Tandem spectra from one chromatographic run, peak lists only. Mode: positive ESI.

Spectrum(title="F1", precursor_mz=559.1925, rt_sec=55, mz_array=[188.070, 205.097, 189.074, 146.060, 159.091, 206.100], intensity_array=[100, 26, 13, 11, 4, 4])

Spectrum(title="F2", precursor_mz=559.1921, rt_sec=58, mz_array=[188.070, 205.097, 189.073, 146.059, 159.092, 163.038], intensity_array=[100, 26, 11, 10, 4, 4])

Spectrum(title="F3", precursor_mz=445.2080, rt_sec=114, mz_array=[259.118, 406.175, 302.124, 265.143, 284.115, 247.135, 301.143, 175.113, 201.130, 260.119, 187.110, 175.076, 229.121, 216.115, 230.091, 159.120, 303.131, 319.154, 257.101, 159.081, 199.109, 266.147], intensity_array=[100, 31, 29, 18, 13, 9, 8, 7, 7, 6, 6, 5, 5, 5, 5, 5, 5, 4, 4, 4, 4, 4])

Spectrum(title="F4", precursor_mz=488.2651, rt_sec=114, mz_array=[147.044, 222.111, 123.044, 266.163, 293.186, 145.062, 293.101, 367.272, 310.213, 148.046, 195.014, 223.115, 151.041, 112.113, 137.062, 203.107], intensity_array=[100, 38, 31, 24, 22, 21, 13, 13, 11, 8, 8, 7, 7, 6, 5, 5])

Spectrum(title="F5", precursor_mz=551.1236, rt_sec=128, mz_array=[163.039, 411.061, 429.071, 164.041, 135.045, 145.029, 273.028, 393.050, 249.029, 255.019, 447.080], intensity_array=[100, 15, 13, 9, 6, 6, 5, 5, 4, 3, 3])

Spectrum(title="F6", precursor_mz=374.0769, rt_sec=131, mz_array=[163.039, 135.044, 145.028, 164.042, 117.034, 273.027], intensity_array=[100, 16, 12, 10, 4, 4])

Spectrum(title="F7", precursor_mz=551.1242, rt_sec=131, mz_array=[163.039, 429.071, 411.062, 145.029, 164.042, 393.048, 273.027, 430.074, 135.042, 255.019, 447.077], intensity_array=[100, 15, 13, 10, 8, 8, 7, 7, 6, 6, 3])

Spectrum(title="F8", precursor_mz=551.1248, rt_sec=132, mz_array=[163.039, 429.072, 273.027, 135.044, 164.043, 411.058, 145.029, 393.046, 255.016], intensity_array=[100, 23, 10, 9, 9, 9, 8, 7, 4])

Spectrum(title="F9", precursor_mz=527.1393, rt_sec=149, mz_array=[167.033, 347.075, 293.186, 222.113, 165.018, 288.063, 291.169, 348.082, 220.097, 315.045, 525.156, 168.038, 319.077, 333.059, 163.038, 317.066, 301.070, 294.190, 331.043, 197.049, 303.053, 275.091], intensity_array=[100, 32, 30, 20, 19, 15, 12, 11, 11, 11, 8, 7, 7, 6, 6, 5, 4, 4, 4, 4, 4, 4])

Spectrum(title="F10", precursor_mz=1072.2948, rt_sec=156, mz_array=[293.102, 147.042, 167.033, 317.067, 335.075, 459.129, 258.045, 479.118, 1054.283, 318.071, 892.240, 420.096, 214.055, 329.090, 148.045, 294.106, 414.122, 460.133, 336.079, 209.045, 1055.286, 309.093], intensity_array=[100, 90, 90, 47, 36, 27, 20, 19, 15, 12, 10, 10, 9, 9, 9, 8, 8, 8, 7, 6, 6, 6])

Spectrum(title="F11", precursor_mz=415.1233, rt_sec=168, mz_array=[147.044, 129.102, 119.049, 148.048, 413.183, 169.133, 188.071, 84.082], intensity_array=[100, 12, 10, 9, 7, 7, 6, 5])

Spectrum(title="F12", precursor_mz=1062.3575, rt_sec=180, mz_array=[317.065, 933.265, 479.119, 771.213, 934.267, 147.044, 318.070, 772.213, 1062.353, 293.101, 935.269, 480.122, 773.226, 433.078], intensity_array=[100, 57, 42, 36, 25, 18, 17, 16, 15, 15, 11, 8, 4, 3])

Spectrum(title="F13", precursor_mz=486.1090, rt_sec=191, mz_array=[317.065, 147.042, 318.067, 295.046, 203.023, 271.049, 239.023, 321.064, 253.037, 257.032, 167.033, 189.007, 177.054, 235.029, 143.001, 277.039, 302.032], intensity_array=[100, 15, 13, 7, 6, 5, 5, 4, 4, 4, 4, 4, 4, 3, 3, 3, 3])

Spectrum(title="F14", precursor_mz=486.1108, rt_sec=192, mz_array=[317.065, 318.066, 147.045, 295.048, 321.062, 253.037, 203.023, 303.052, 167.033, 235.030, 302.045, 257.033, 271.045], intensity_array=[100, 18, 16, 8, 8, 5, 5, 4, 4, 4, 3, 3, 3])

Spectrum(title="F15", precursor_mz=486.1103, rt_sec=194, mz_array=[317.066, 318.066, 147.045, 295.046, 302.043, 349.056, 321.062, 235.028, 253.039, 203.022, 167.035, 281.033, 299.042, 169.136, 367.065, 319.070, 277.041, 271.049, 257.032], intensity_array=[100, 20, 14, 11, 6, 6, 6, 5, 5, 4, 4, 4, 3, 3, 3, 3, 3, 3, 3])

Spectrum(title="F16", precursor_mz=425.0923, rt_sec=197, mz_array=[147.044, 287.007, 148.046, 344.064, 268.996, 203.023, 395.031, 219.017, 413.043, 119.049, 250.990, 143.001, 311.005, 201.004, 237.023, 232.972, 185.012, 195.029, 337.020, 140.984, 161.013, 177.007], intensity_array=[100, 28, 15, 15, 11, 10, 10, 9, 9, 8, 8, 7, 6, 6, 5, 5, 4, 4, 4, 3, 3, 3])

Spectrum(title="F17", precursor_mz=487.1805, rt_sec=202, mz_array=[147.044, 293.105, 317.061, 148.049, 331.080, 393.054, 177.056, 173.128, 263.137, 165.055, 332.092, 258.149, 375.035, 181.047, 295.053, 111.044, 349.075, 167.009], intensity_array=[100, 21, 11, 11, 7, 6, 6, 6, 5, 5, 4, 4, 4, 4, 4, 4, 4, 4])

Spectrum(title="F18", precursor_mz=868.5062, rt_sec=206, mz_array=[868.505, 147.043, 866.481, 865.478, 293.099, 865.973, 217.117, 215.138, 201.090, 249.040, 864.467], intensity_array=[100, 10, 9, 7, 6, 4, 3, 3, 2, 2, 2])

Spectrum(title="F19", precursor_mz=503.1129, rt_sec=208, mz_array=[167.034, 147.043, 237.026, 241.001, 367.071, 219.017, 403.057, 259.010, 257.035, 295.048, 203.019, 493.090, 120.081, 129.102, 277.037, 85.030, 168.036, 385.050, 389.018, 204.981, 286.110, 349.054], intensity_array=[100, 43, 13, 12, 12, 11, 10, 9, 9, 8, 8, 7, 7, 7, 6, 6, 6, 5, 5, 5, 5, 5])

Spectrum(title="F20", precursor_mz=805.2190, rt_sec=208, mz_array=[147.044, 293.102, 167.035, 294.104, 148.047, 185.043, 213.091, 111.045], intensity_array=[100, 81, 23, 16, 14, 13, 6, 5])

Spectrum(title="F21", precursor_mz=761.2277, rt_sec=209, mz_array=[147.044, 249.038, 293.102, 411.087, 250.043, 148.044, 294.104, 213.093, 622.030, 412.105, 307.083, 469.131, 129.052, 275.097, 95.050, 169.051, 276.094], intensity_array=[100, 73, 52, 19, 14, 10, 8, 8, 7, 5, 5, 5, 5, 5, 4, 4, 4])

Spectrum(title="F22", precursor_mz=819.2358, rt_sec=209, mz_array=[147.044, 249.039, 293.101, 411.092, 250.043, 294.104, 148.047, 412.095, 275.091, 111.044], intensity_array=[100, 82, 56, 25, 11, 9, 8, 7, 4, 3])

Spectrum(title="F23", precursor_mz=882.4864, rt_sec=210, mz_array=[882.484, 638.310, 147.045, 880.468, 293.102, 456.254, 293.191, 639.303, 249.041, 867.493, 231.092, 866.480], intensity_array=[100, 6, 6, 5, 4, 3, 3, 3, 2, 2, 2, 2])

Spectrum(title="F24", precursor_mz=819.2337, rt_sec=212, mz_array=[147.044, 249.039, 293.102, 411.092, 148.047, 294.105, 250.043, 412.096, 275.090, 169.049, 213.089], intensity_array=[100, 88, 65, 28, 13, 13, 11, 8, 7, 4, 3])

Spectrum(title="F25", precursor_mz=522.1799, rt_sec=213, mz_array=[309.112, 151.075, 119.049, 167.033, 310.115, 147.045, 217.083, 179.071, 137.061, 341.139, 311.122, 249.041, 109.064, 136.074, 152.079, 129.102, 131.051, 161.056, 168.038, 116.072, 180.074, 107.048], intensity_array=[100, 35, 30, 25, 24, 23, 22, 21, 19, 17, 15, 11, 11, 10, 10, 8, 8, 7, 7, 6, 6, 6])

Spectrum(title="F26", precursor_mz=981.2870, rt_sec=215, mz_array=[293.102, 147.044, 249.039, 411.092, 294.104, 412.097, 250.043, 275.092, 331.078, 148.048, 527.133, 177.056, 703.189, 169.050, 413.094, 213.092, 455.164, 111.045, 223.060, 323.107, 295.111, 365.089], intensity_array=[100, 97, 74, 62, 18, 13, 10, 8, 7, 7, 7, 6, 6, 5, 5, 5, 5, 4, 3, 3, 3, 3])

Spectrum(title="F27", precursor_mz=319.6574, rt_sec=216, mz_array=[123.044, 222.112, 165.054, 124.048, 236.128, 223.114, 137.060, 265.153, 112.113], intensity_array=[100, 34, 11, 9, 7, 5, 4, 4, 3])

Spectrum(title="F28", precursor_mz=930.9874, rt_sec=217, mz_array=[317.066, 930.987, 318.068, 479.118, 771.211, 616.330, 772.219, 147.043, 617.334], intensity_array=[100, 17, 13, 13, 12, 7, 5, 4, 3])

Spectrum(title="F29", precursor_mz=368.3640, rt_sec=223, mz_array=[100.113, 368.363, 126.128, 278.246, 101.115, 323.304, 366.351, 216.241], intensity_array=[100, 65, 13, 8, 6, 5, 4, 3])

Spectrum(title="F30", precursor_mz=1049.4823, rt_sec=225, mz_array=[1049.483, 429.298, 430.303, 399.323, 147.065, 147.044, 417.335, 301.114, 293.104, 411.294, 415.323, 205.098, 273.121, 884.473, 885.483, 883.476, 381.315, 661.306, 397.311, 1021.486, 344.175, 283.240], intensity_array=[100, 5, 4, 3, 3, 3, 3, 3, 2, 2, 2, 2, 2, 2, 2, 2, 2, 2, 1, 1, 1, 1])

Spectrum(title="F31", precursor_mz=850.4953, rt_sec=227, mz_array=[850.495, 147.046, 848.479], intensity_array=[100, 1, 1])

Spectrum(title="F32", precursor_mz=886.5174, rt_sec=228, mz_array=[886.516, 884.501, 883.486, 882.485, 870.520, 723.440, 868.499, 871.528, 869.516, 147.043, 397.311], intensity_array=[100, 21, 5, 3, 2, 1, 1, 1, 1, 1, 1])

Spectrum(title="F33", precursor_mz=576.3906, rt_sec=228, mz_array=[576.390, 574.372, 415.322, 129.101, 213.167, 530.958], intensity_array=[100, 43, 3, 3, 3, 3])

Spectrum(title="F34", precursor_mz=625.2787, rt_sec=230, mz_array=[622.029, 623.032, 540.006, 477.990, 558.016, 475.994], intensity_array=[100, 27, 13, 5, 4, 3])

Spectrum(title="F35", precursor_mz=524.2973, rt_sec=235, mz_array=[398.342, 399.345, 85.029, 145.049, 129.056, 147.065, 400.352], intensity_array=[100, 32, 6, 5, 5, 4, 4])

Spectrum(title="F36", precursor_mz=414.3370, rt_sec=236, mz_array=[414.337, 396.324, 271.204, 397.329, 253.194, 147.038, 159.116, 407.034, 157.100, 126.130, 177.056, 392.016, 272.208], intensity_array=[100, 15, 14, 9, 8, 4, 4, 3, 3, 3, 3, 3, 3])

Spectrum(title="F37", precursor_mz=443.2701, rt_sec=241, mz_array=[398.342, 399.345, 85.030, 400.348, 129.055], intensity_array=[100, 31, 5, 4, 4])

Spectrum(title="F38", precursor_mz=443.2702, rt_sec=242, mz_array=[398.342, 399.345, 85.029, 400.350, 129.054], intensity_array=[100, 30, 5, 4, 3])

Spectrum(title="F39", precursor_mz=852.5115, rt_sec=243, mz_array=[852.512, 850.496], intensity_array=[100, 3])

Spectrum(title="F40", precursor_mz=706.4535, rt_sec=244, mz_array=[706.453, 704.438], intensity_array=[100, 1])

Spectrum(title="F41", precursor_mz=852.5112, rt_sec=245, mz_array=[852.512, 852.902, 853.004], intensity_array=[100, 3, 2])

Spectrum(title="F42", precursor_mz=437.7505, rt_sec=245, mz_array=[398.342, 399.345, 129.055, 85.030, 437.748, 98.097, 400.351, 147.069, 71.051], intensity_array=[100, 24, 9, 8, 7, 4, 4, 4, 3])

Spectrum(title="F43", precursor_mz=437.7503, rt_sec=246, mz_array=[398.342, 399.345, 129.055, 437.747, 85.030, 400.346, 71.051, 147.066, 111.044], intensity_array=[100, 29, 12, 7, 6, 5, 4, 4, 3])

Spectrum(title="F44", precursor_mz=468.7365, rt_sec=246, mz_array=[398.341, 317.685, 399.349, 308.680, 237.029, 219.016, 318.191, 309.184, 203.021, 201.008, 185.010, 468.740, 116.986, 170.997, 342.698, 161.014, 318.690, 227.031, 322.678, 395.708, 440.355, 151.021], intensity_array=[100, 51, 31, 24, 22, 19, 18, 12, 10, 9, 9, 9, 8, 8, 8, 8, 7, 7, 7, 7, 7, 7])

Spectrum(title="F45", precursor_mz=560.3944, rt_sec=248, mz_array=[560.395, 558.382, 254.198, 253.195, 98.096, 129.104], intensity_array=[100, 2, 1, 1, 1, 1])

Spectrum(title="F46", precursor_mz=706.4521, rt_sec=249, mz_array=[706.453, 704.436, 129.102, 86.097], intensity_array=[100, 1, 1, 1])

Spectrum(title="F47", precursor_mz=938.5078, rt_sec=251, mz_array=[938.511, 936.494, 894.522, 895.526, 896.526, 380.333], intensity_array=[100, 5, 5, 3, 1, 1])

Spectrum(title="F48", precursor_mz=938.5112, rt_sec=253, mz_array=[938.511, 894.521, 895.525, 896.527, 189.076, 398.342, 380.331], intensity_array=[100, 5, 3, 1, 1, 1, 1])

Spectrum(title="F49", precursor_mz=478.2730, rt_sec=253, mz_array=[398.342, 399.347, 129.054, 111.045, 380.331, 85.028, 69.036, 458.761, 105.018, 400.360, 252.154, 83.050, 233.064, 71.050, 255.046, 127.039], intensity_array=[100, 26, 13, 11, 8, 7, 5, 4, 4, 4, 4, 3, 3, 3, 3, 3])

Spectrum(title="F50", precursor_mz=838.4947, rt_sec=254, mz_array=[838.495], intensity_array=[100])

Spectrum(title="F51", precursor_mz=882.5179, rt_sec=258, mz_array=[882.521, 880.502, 271.202, 623.044, 622.028, 293.099, 147.044], intensity_array=[100, 9, 1, 1, 1, 1, 1])

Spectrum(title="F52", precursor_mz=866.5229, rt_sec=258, mz_array=[866.527, 864.519, 116.070], intensity_array=[100, 2, 1])

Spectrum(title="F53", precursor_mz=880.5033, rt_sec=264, mz_array=[880.505, 116.069, 293.108, 86.097, 85.028], intensity_array=[100, 2, 1, 1, 1])

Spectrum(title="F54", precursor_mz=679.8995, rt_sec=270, mz_array=[185.165, 213.159, 357.250, 226.155, 129.101, 86.097, 358.252, 260.196, 186.169, 378.131, 227.159, 263.099, 214.160, 560.237, 578.246, 677.318, 201.124, 456.316, 465.167, 120.081, 229.116, 298.141], intensity_array=[100, 56, 55, 31, 21, 20, 18, 15, 12, 12, 11, 9, 9, 8, 7, 7, 7, 7, 7, 7, 7, 6])

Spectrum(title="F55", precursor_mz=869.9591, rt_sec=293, mz_array=[116.072, 120.080, 136.073, 102.054], intensity_array=[100, 52, 34, 26])

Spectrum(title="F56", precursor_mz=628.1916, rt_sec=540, mz_array=[355.069, 223.063, 299.061, 356.069, 285.010, 371.102, 359.028, 225.044, 357.068, 300.065, 429.090, 281.051, 360.031, 224.065, 286.011, 341.016, 373.088, 287.007, 372.100, 167.056, 297.085, 149.043], intensity_array=[100, 45, 44, 36, 31, 27, 23, 21, 18, 14, 12, 12, 11, 10, 9, 8, 8, 7, 7, 7, 7, 6])

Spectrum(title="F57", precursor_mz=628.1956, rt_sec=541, mz_array=[355.071, 299.062, 223.063, 285.010, 356.070, 225.044, 359.029, 300.063, 357.068, 371.101, 281.051, 224.066, 360.031, 301.061, 149.045, 73.049, 266.999, 286.010, 297.084, 429.089, 167.056, 372.105], intensity_array=[100, 62, 57, 51, 36, 34, 30, 23, 23, 23, 19, 16, 14, 12, 12, 12, 11, 11, 11, 11, 9, 9])

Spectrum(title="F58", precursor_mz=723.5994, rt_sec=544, mz_array=[723.599], intensity_array=[100])

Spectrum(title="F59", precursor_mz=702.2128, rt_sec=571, mz_array=[355.070, 299.060, 223.062, 359.029, 356.069, 285.009, 371.100, 357.070, 429.089, 300.061, 225.045, 360.028, 281.051, 149.045, 224.063, 167.056, 341.017, 361.027, 372.101, 266.999, 301.055, 286.012], intensity_array=[100, 55, 43, 37, 35, 29, 24, 18, 18, 17, 17, 16, 14, 13, 13, 13, 11, 11, 11, 10, 10, 9])

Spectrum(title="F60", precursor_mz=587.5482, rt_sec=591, mz_array=[587.549, 558.015], intensity_array=[100, 2])

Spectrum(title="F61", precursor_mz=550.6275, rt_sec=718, mz_array=[550.629, 176.066], intensity_array=[100, 4])

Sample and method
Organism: Solanum tuberosum
Acquired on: maXis
Preparation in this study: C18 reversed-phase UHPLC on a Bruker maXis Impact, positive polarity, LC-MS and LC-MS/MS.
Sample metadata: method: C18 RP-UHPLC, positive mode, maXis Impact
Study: Food potato 2018
